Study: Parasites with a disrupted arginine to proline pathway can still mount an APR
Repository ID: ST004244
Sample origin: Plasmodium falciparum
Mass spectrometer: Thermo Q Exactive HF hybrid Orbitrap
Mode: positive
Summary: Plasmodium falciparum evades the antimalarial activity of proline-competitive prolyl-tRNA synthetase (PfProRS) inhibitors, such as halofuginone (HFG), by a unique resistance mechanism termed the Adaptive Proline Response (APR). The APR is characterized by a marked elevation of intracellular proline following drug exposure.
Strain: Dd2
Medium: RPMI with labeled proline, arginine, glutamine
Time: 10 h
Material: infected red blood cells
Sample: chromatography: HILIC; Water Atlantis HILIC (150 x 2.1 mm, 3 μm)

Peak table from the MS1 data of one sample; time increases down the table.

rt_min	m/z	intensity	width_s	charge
8.20	102.128	5.1e5	7	-
8.21	130.050	3.6e6	1	-
8.21	158.027	1.7e6	3	-
8.21	169.058	1.1e6	1	-
8.21	130.159	4.9e5	6	-
8.21	191.040	8.2e5	1	-
8.21	108.057	7.6e5	4	-
8.22	190.049	2.8e6	2	-
8.22	141.000	5.8e5	3	-
8.23	88.058	1.8e6	2	-
8.23	148.079	1.1e6	1	-
8.24	84.044	1.3e6	2	-
8.24	122.925	1.2e6	3	-
8.24	185.032	2.6e6	3	1
8.24	116.071	6.9e5	1	-
8.24	144.982	6.7e5	12	-
8.24	157.048	5.0e5	3	-
8.25	190.049	3.8e6	2	-
8.25	222.988	3.8e6	5	1
8.25	169.058	3.5e6	3	1
8.25	207.014	2.9e6	3	1
8.25	88.058	2.0e6	1	-
8.25	196.057	1.8e6	3	-
8.25	151.090	1.5e6	2	-
8.25	191.040	1.4e6	4	1
8.25	396.055	8.9e5	3	-
8.25	134.063	7.6e5	4	-
8.25	401.072	6.2e5	3	-
8.25	156.064	5.9e5	4	-
8.25	390.191	4.7e5	4	-
8.25	380.081	4.6e5	3	-
8.25	412.029	4.5e5	3	-
8.25	151.048	4.2e5	4	-
8.25	158.027	2.3e6	2	-
8.25	105.084	5.2e5	4	-
8.26	230.003	7.2e5	5	-
8.26	74.096	2.7e6	1	-
8.26	207.014	2.4e6	2	-
8.26	88.058	1.9e6	2	-
8.26	71.062	1.1e6	1	-
8.26	247.158	4.4e5	3	-
8.27	118.086	5.3e5	9	-
8.27	141.000	7.6e5	6	1
8.28	169.058	1.8e6	2	-
8.29	161.031	1.2e6	1	-
8.29	279.059	4.8e5	1	-
8.29	122.925	1.1e6	4	-
8.29	71.062	2.7e6	2	1
8.29	192.979	1.4e6	2	-
8.29	148.060	8.2e5	2	-
8.30	355.165	8.6e5	3	1
8.30	247.172	4.5e5	8	-
8.30	177.005	2.0e6	3	1
8.30	161.031	1.5e6	2	1
8.30	247.159	4.3e5	4	-
8.30	206.140	4.2e5	7	-
8.31	71.062	2.5e6	2	1
8.31	241.094	6.5e5	4	-
8.31	118.086	5.4e5	3	-
8.31	279.060	4.5e5	3	-
8.31	225.121	4.0e5	4	-
8.31	102.128	5.4e5	8	-
8.32	158.027	2.3e6	4	-
8.33	100.075	3.2e6	12	-
8.33	158.027	1.9e6	2	-
8.33	118.071	1.9e6	1	-
8.34	248.164	1.7e6	11	1
8.34	241.101	1.0e6	4	-
8.34	122.925	8.7e5	2	-
8.34	125.090	7.3e5	9	-
8.34	102.128	5.5e5	3	-
8.34	195.087	4.8e5	8	1
8.35	152.093	2.6e6	2	-
8.35	186.112	2.0e6	3	1
8.35	135.067	1.7e6	6	-
8.35	130.050	1.2e6	3	-
8.35	118.065	6.5e5	2	-
8.36	144.982	7.7e5	1	-
8.36	74.096	3.1e6	6	1
8.36	104.107	4.3e5	2	-
8.37	196.169	3.1e6	18	-
8.37	247.159	4.6e5	6	1
8.38	261.087	1.9e6	2	-
8.38	130.050	7.0e5	1	-
8.39	186.112	1.3e6	4	-
8.39	141.000	5.9e5	2	-
8.39	190.107	5.5e5	2	-
8.39	195.087	4.3e5	2	-
8.40	152.093	1.6e6	3	-
8.40	190.107	6.8e5	3	1
8.41	100.075	3.0e6	6	-
8.41	144.982	8.6e5	11	-
8.41	134.045	6.4e5	11	-
8.45	196.169	2.7e6	1	-
8.45	74.096	1.7e6	2	-
8.47	207.206	7.7e5	3	-
8.48	100.076	2.4e6	1	-
8.48	152.022	1.1e6	1	-
8.49	133.080	3.4e6	1	-
8.49	216.085	1.2e6	19	-
